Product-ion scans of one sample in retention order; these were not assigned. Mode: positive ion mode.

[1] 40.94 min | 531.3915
(119.083 3%), (173.086 4%), (213.040 3%), (226.953 5%), (282.106 3%), (294.936 3%), (393.202 3%), (396.222 3%), (529.441 4%), (531.389 100%)

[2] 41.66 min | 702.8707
(158.965 22%), (226.952 100%), (227.954 9%), (228.957 6%), (294.938 15%), (362.927 19%), (430.918 10%), (633.439 4%)

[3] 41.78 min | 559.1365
(133.094 5%), (158.953 4%), (267.993 5%), (277.219 4%), (283.338 4%), (300.057 4%), (356.078 7%), (465.150 5%), (557.451 5%), (559.135 100%)

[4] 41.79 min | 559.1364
(135.004 2%), (198.959 2%), (207.042 1%), (227.965 2%), (273.172 2%), (287.184 3%), (288.203 2%), (305.261 1%), (321.153 2%), (559.133 100%)

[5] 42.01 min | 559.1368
(68.045 8%), (150.971 6%), (193.084 6%), (216.916 6%), (216.989 6%), (217.034 6%), (289.200 8%), (354.276 6%), (373.166 6%), (559.131 100%)

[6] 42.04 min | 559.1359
(212.039 8%), (226.950 22%), (285.085 9%), (309.205 8%), (364.164 9%), (388.291 8%), (394.284 8%), (459.311 10%), (491.241 9%), (559.133 100%)

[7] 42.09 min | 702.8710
(158.964 23%), (226.952 100%), (227.955 6%), (294.938 21%), (362.926 22%), (430.920 13%)

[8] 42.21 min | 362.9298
(87.063 10%), (119.086 10%), (138.982 12%), (158.963 100%), (159.970 9%), (193.118 9%), (226.952 24%), (271.138 12%), (324.352 11%), (361.247 12%)

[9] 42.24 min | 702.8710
(158.965 23%), (226.951 100%), (227.954 7%), (294.937 22%), (362.928 19%), (430.918 16%)

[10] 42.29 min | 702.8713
(90.975 4%), (158.964 30%), (226.951 100%), (227.956 6%), (294.939 19%), (362.929 16%), (430.911 10%)

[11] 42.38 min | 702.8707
(158.964 16%), (226.952 100%), (294.938 19%), (362.926 14%), (362.978 4%), (430.921 8%)

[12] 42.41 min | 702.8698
(158.964 16%), (226.951 100%), (227.955 4%), (294.939 20%), (362.929 17%), (430.925 7%)

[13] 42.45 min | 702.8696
(158.963 19%), (226.952 100%), (227.956 4%), (228.957 5%), (294.939 22%), (362.926 19%), (430.913 5%)

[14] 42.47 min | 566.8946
(158.964 94%), (159.972 5%), (160.978 4%), (226.952 100%), (227.957 9%), (228.991 5%), (294.943 12%), (309.098 4%), (377.271 4%), (539.255 5%)

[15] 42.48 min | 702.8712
(158.964 17%), (226.951 100%), (227.955 13%), (244.966 4%), (294.939 21%), (362.929 20%), (430.913 9%), (499.895 4%)

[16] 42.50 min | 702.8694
(158.964 22%), (226.951 100%), (294.939 16%), (362.925 14%), (430.925 9%)

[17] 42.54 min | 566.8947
(90.977 11%), (153.057 5%), (158.964 81%), (161.014 4%), (226.951 100%), (227.960 8%), (228.960 6%), (294.943 30%), (362.918 4%), (538.221 6%)

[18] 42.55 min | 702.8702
(158.964 16%), (226.951 100%), (227.955 10%), (294.940 17%), (295.941 4%), (362.925 11%), (430.918 5%)

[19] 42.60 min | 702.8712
(90.978 5%), (158.965 17%), (226.952 100%), (294.939 12%), (362.928 16%), (430.923 4%)

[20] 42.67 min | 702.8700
(90.977 6%), (158.964 26%), (226.950 100%), (227.952 5%), (228.956 5%), (294.937 11%), (362.927 29%), (430.918 11%)

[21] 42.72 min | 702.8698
(158.964 19%), (226.951 100%), (227.958 9%), (228.954 5%), (294.938 20%), (362.924 12%), (430.913 10%)

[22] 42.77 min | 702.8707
(158.963 16%), (226.951 100%), (227.954 8%), (294.938 12%), (362.925 27%), (363.934 6%), (430.915 5%)

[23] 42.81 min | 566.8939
(90.979 9%), (158.962 51%), (159.960 6%), (226.951 100%), (227.955 10%), (286.177 5%), (294.935 10%), (295.940 5%), (381.258 8%), (565.303 5%)

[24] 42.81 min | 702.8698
(158.963 22%), (226.951 100%), (227.962 6%), (294.937 14%), (362.925 16%), (363.931 4%), (430.916 11%), (566.877 5%)

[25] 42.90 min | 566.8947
(158.964 99%), (176.974 6%), (226.953 100%), (227.952 11%), (294.941 11%), (362.938 5%), (381.264 7%), (467.316 4%), (564.439 4%), (565.268 6%)

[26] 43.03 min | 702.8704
(158.964 26%), (226.952 100%), (227.958 6%), (294.943 19%), (362.928 28%), (363.925 4%), (430.918 5%), (498.900 5%)

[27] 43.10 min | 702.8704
(158.963 23%), (226.952 100%), (227.956 6%), (294.942 14%), (362.929 14%), (430.914 7%)

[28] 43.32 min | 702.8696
(158.964 18%), (226.951 100%), (227.955 7%), (294.937 23%), (362.930 16%), (430.922 10%)

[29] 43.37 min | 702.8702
(158.964 20%), (226.953 100%), (294.942 20%), (295.942 4%), (362.928 17%), (430.914 9%)

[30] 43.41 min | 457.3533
(137.010 2%), (149.043 2%), (190.016 2%), (261.149 2%), (345.145 2%), (354.245 2%), (415.301 2%), (455.180 2%), (455.316 2%), (457.351 100%)

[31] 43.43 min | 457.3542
(122.016 2%), (137.015 2%), (149.042 2%), (153.007 2%), (189.021 2%), (320.235 2%), (375.317 2%), (455.220 2%), (455.271 2%), (457.351 100%)

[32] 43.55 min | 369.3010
(158.060 81%), (184.896 100%), (222.077 59%), (268.253 68%), (283.032 78%), (301.204 78%), (313.142 57%), (324.318 76%)

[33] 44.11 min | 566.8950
(90.974 13%), (158.963 100%), (226.950 88%), (227.961 10%), (319.220 6%), (362.929 7%), (523.405 6%), (564.488 7%), (565.290 7%), (565.346 7%)

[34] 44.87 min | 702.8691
(158.964 17%), (226.953 100%), (227.953 6%), (228.952 6%), (294.940 20%), (295.943 4%), (362.928 14%), (430.917 6%)

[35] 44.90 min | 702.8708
(90.974 4%), (158.965 17%), (226.952 100%), (227.952 7%), (294.940 15%), (362.929 20%), (430.918 8%)

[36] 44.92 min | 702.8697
(158.964 11%), (226.951 100%), (227.956 8%), (228.960 7%), (294.937 20%), (362.926 20%), (430.917 12%)

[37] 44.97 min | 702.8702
(158.963 18%), (226.951 100%), (294.939 17%), (362.928 20%), (430.915 5%)

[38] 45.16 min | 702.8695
(90.978 5%), (158.964 25%), (226.952 100%), (294.939 13%), (362.927 15%), (430.914 7%)

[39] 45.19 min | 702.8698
(158.963 19%), (226.952 100%), (227.950 5%), (294.940 23%), (362.925 11%), (430.919 7%)

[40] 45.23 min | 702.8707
(158.965 18%), (226.952 100%), (227.950 7%), (294.939 20%), (362.928 18%), (430.917 9%)

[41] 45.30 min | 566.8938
(158.964 56%), (226.951 100%), (227.952 15%), (294.937 19%), (362.933 4%), (564.606 5%), (565.273 6%)

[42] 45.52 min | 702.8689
(158.963 32%), (226.952 100%), (294.937 17%), (362.926 18%), (430.922 6%)

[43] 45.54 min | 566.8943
(158.964 80%), (159.970 4%), (160.968 5%), (226.953 100%), (227.957 6%), (294.941 22%), (366.897 4%), (565.285 4%)

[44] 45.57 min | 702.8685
(158.964 29%), (226.951 100%), (227.954 7%), (294.938 24%), (362.928 21%), (430.920 7%)

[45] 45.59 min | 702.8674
(158.964 18%), (226.952 100%), (227.954 5%), (294.941 17%), (362.933 16%), (430.917 8%)

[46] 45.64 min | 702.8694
(158.963 18%), (226.952 100%), (227.957 6%), (294.937 24%), (362.930 9%), (430.918 5%)

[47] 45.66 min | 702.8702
(158.964 25%), (226.952 100%), (227.957 8%), (294.941 24%), (362.927 16%), (430.916 8%)

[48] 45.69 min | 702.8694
(158.964 30%), (226.952 100%), (227.950 8%), (294.939 23%), (362.926 19%), (430.915 5%)

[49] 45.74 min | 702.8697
(158.963 31%), (226.949 100%), (227.955 6%), (294.936 24%), (362.922 15%)

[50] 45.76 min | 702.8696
(158.964 21%), (226.951 100%), (227.957 9%), (228.953 5%), (294.938 21%), (362.927 23%), (363.924 5%), (364.944 4%), (430.913 11%)

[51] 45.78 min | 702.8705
(158.964 13%), (226.951 100%), (227.956 6%), (228.957 6%), (294.940 24%), (362.928 18%), (430.915 6%)

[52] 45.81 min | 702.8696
(158.963 29%), (226.951 100%), (227.955 7%), (294.939 14%), (362.928 9%), (363.937 4%), (430.908 6%)

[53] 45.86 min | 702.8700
(158.964 26%), (226.952 100%), (294.941 29%), (362.926 11%), (430.920 5%)

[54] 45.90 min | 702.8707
(158.964 18%), (226.950 100%), (227.955 4%), (294.939 16%), (362.926 13%), (363.931 5%), (430.913 5%)

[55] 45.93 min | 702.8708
(158.965 19%), (226.952 100%), (227.956 11%), (294.937 29%), (362.927 19%), (430.923 14%), (498.901 6%)

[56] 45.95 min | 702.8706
(158.964 19%), (226.953 100%), (227.961 6%), (294.942 28%), (362.930 13%), (430.918 5%)

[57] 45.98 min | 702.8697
(158.965 22%), (226.952 100%), (227.957 6%), (294.940 18%), (362.929 23%), (430.911 6%)

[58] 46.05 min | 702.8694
(158.965 26%), (226.951 100%), (294.940 23%), (295.939 5%), (362.926 13%), (430.917 6%)

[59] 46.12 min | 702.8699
(158.962 21%), (226.951 100%), (227.953 6%), (294.939 14%), (362.930 12%), (430.916 9%)

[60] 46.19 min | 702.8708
(158.964 21%), (226.951 100%), (227.956 4%), (294.941 20%), (362.929 15%)

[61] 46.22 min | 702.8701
(158.965 23%), (226.952 100%), (227.957 9%), (294.939 20%), (362.928 9%), (430.914 7%)

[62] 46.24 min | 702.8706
(90.977 6%), (158.964 29%), (226.951 100%), (227.953 7%), (294.940 18%), (362.929 21%), (430.917 5%)

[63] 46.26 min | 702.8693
(158.962 26%), (226.950 100%), (227.954 7%), (294.938 14%), (362.925 17%), (430.903 7%)

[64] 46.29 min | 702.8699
(158.963 21%), (226.950 100%), (227.955 10%), (294.937 31%), (362.925 11%), (430.911 8%)

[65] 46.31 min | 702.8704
(158.963 16%), (226.952 100%), (227.950 4%), (294.940 12%), (295.933 4%), (362.928 13%), (430.920 5%), (498.904 7%)

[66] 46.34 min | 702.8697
(135.006 5%), (158.965 24%), (226.952 100%), (227.956 8%), (294.937 23%), (295.957 5%), (362.927 14%), (363.930 4%)

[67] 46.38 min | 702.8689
(90.977 5%), (158.965 37%), (226.953 100%), (227.956 9%), (294.942 27%), (362.934 12%), (430.914 6%)

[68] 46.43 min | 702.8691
(90.978 7%), (158.963 25%), (226.951 100%), (227.952 8%), (294.940 21%), (362.924 23%), (430.916 7%)

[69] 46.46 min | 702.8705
(158.966 22%), (226.952 100%), (294.939 21%), (362.927 25%), (430.911 7%)

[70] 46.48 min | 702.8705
(158.965 20%), (226.952 100%), (227.955 6%), (294.939 26%), (362.929 17%), (363.925 4%), (430.917 9%), (498.901 4%)

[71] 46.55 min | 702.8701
(158.966 20%), (226.952 100%), (227.958 10%), (228.958 6%), (294.940 31%), (295.939 4%), (362.929 14%), (363.928 5%), (364.924 4%), (430.914 14%)

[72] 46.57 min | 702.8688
(158.965 27%), (226.952 100%), (227.953 7%), (228.957 6%), (294.940 30%), (362.927 20%), (363.944 6%), (430.923 8%)

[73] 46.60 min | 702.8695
(158.964 31%), (226.952 100%), (227.954 6%), (294.943 21%), (362.929 22%), (363.933 4%), (364.932 5%), (430.913 8%)

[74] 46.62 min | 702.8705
(90.977 5%), (158.964 29%), (226.952 100%), (227.959 6%), (228.962 7%), (294.939 35%), (362.925 19%), (430.916 4%), (498.897 4%)

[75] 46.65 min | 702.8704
(158.965 34%), (226.951 100%), (227.957 8%), (294.938 26%), (362.924 14%)

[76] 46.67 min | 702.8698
(158.966 26%), (226.952 100%), (227.956 6%), (294.939 27%), (362.925 16%)

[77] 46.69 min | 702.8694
(158.965 15%), (226.952 100%), (227.952 8%), (294.938 26%), (362.928 17%), (430.919 4%)

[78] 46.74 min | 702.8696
(158.964 15%), (226.952 100%), (227.955 6%), (294.937 16%), (362.928 17%), (363.932 4%), (430.917 9%)

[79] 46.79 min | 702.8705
(158.963 23%), (226.951 100%), (227.955 4%), (294.939 24%), (362.926 18%), (430.918 16%)

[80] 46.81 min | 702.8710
(158.966 26%), (226.953 100%), (227.957 7%), (294.942 25%), (362.931 15%), (430.918 8%)

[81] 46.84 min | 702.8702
(158.964 30%), (226.951 100%), (227.948 4%), (294.939 23%), (362.928 18%), (430.912 11%), (432.915 4%)

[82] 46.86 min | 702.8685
(90.981 4%), (158.964 22%), (226.952 100%), (227.949 6%), (294.941 14%), (362.924 12%), (430.904 5%)

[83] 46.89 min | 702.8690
(158.964 35%), (226.951 100%), (294.941 25%), (296.943 6%), (362.929 11%), (430.909 8%)

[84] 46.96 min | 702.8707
(158.964 14%), (226.951 100%), (294.936 13%), (362.924 14%), (430.918 5%)

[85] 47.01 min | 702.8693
(90.980 5%), (158.963 29%), (226.952 100%), (227.955 7%), (294.939 27%), (362.928 13%)

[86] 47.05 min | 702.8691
(90.973 4%), (158.964 27%), (226.950 100%), (227.953 5%), (294.938 23%), (362.925 15%), (430.911 9%)

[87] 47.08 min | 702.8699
(90.979 5%), (158.963 22%), (226.951 100%), (294.935 27%), (362.925 15%), (364.938 4%)

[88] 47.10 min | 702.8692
(90.981 6%), (158.965 27%), (226.953 100%), (227.953 10%), (228.954 5%), (294.941 39%), (362.926 28%), (363.925 10%), (430.917 20%), (498.911 10%)

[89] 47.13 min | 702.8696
(158.965 24%), (226.953 100%), (227.956 6%), (294.941 23%), (362.926 18%), (430.921 5%)

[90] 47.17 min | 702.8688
(158.963 19%), (226.951 100%), (294.939 19%), (362.925 10%), (430.910 7%)

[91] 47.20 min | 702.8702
(90.977 4%), (158.963 34%), (226.952 100%), (227.957 6%), (294.938 31%), (362.929 15%), (430.919 5%)

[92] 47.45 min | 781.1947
(226.950 11%), (242.923 5%), (371.106 6%), (430.916 6%), (448.132 5%), (503.080 5%), (527.336 5%), (555.305 5%), (639.451 7%), (781.190 100%)

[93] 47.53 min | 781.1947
(126.029 8%), (147.069 7%), (207.992 10%), (226.949 14%), (355.061 9%), (362.918 9%), (371.095 14%), (446.125 7%), (447.896 7%), (781.188 100%)

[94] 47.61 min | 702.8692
(158.963 16%), (226.951 100%), (227.959 5%), (294.938 14%), (362.930 12%), (430.912 9%)

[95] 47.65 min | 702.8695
(158.964 21%), (226.950 100%), (227.955 8%), (294.938 21%), (362.924 18%), (430.913 7%)

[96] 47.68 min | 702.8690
(158.964 26%), (226.950 100%), (227.954 8%), (294.936 22%), (362.928 21%), (430.907 11%)

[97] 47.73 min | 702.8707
(158.964 23%), (176.969 4%), (226.952 100%), (294.941 20%), (362.928 21%), (430.921 8%), (498.894 5%)

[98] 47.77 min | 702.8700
(90.976 4%), (158.963 19%), (226.952 100%), (294.941 13%), (362.929 14%), (430.919 12%)

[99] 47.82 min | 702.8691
(158.965 17%), (226.951 100%), (227.960 7%), (228.961 5%), (294.939 12%), (362.927 19%), (363.933 5%), (430.915 6%)

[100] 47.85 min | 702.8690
(158.964 20%), (226.952 100%), (227.955 4%), (228.955 4%), (294.941 22%), (362.926 11%), (430.914 7%), (431.929 4%)

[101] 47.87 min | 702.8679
(158.965 26%), (226.952 100%), (227.955 4%), (228.956 7%), (294.938 25%), (362.930 20%), (430.923 8%)

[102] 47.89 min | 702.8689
(158.964 33%), (226.951 100%), (227.951 6%), (294.938 20%), (295.941 6%), (355.073 4%), (362.927 16%), (363.930 5%), (430.918 5%)

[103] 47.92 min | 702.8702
(158.961 32%), (226.951 100%), (227.953 9%), (294.938 36%), (295.947 4%), (362.925 21%), (364.935 5%), (430.918 7%)

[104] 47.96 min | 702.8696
(158.965 24%), (226.953 100%), (227.953 7%), (228.959 7%), (294.940 17%), (362.930 11%), (430.918 5%)

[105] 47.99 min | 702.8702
(158.966 21%), (226.953 100%), (227.956 4%), (294.941 23%), (362.928 12%)

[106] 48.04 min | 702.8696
(158.964 24%), (226.952 100%), (294.941 27%), (362.927 11%), (430.910 7%)

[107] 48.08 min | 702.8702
(158.963 22%), (226.951 100%), (227.959 5%), (294.937 22%), (362.928 21%), (430.919 6%)

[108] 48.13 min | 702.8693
(158.964 19%), (226.952 100%), (227.958 6%), (294.942 22%), (362.928 18%), (430.911 9%)

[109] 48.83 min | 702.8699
(158.964 24%), (226.952 100%), (227.957 12%), (294.939 19%), (362.924 19%)

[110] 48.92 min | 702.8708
(158.966 23%), (226.954 100%), (227.954 8%), (294.944 20%), (362.929 20%), (430.918 7%)

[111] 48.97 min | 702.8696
(158.964 18%), (226.952 100%), (227.955 7%), (294.939 25%), (362.926 16%), (430.923 5%)

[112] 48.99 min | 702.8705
(158.963 20%), (226.951 100%), (227.956 8%), (228.957 5%), (294.938 15%), (362.924 22%), (430.909 7%), (498.908 4%)

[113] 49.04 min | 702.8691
(158.964 33%), (226.952 100%), (227.955 6%), (294.942 21%), (362.928 13%), (430.916 11%)

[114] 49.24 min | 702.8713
(158.965 31%), (226.951 100%), (227.956 5%), (228.955 6%), (294.938 21%), (362.928 13%), (430.918 6%)

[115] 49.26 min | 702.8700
(158.964 21%), (226.951 100%), (227.959 8%), (294.939 18%), (362.930 13%)

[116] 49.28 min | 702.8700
(158.965 19%), (226.953 100%), (294.941 17%), (362.932 11%), (430.911 6%)

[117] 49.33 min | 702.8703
(158.963 25%), (226.952 100%), (227.953 4%), (294.942 16%), (362.927 14%), (430.914 6%)

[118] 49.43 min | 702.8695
(158.964 22%), (226.952 100%), (227.955 4%), (294.943 29%), (295.940 4%), (362.927 21%), (498.915 6%)

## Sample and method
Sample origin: Pseudomonas aeruginosa
Acquired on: maXis
Preparation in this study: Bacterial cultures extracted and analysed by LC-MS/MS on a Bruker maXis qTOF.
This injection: genotype: phzF2 transposon insertion mutant; strain: PAO1 phzF2 transposon mutant
Data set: Paeruginosa PAO1 - PhzF2 metabolomics
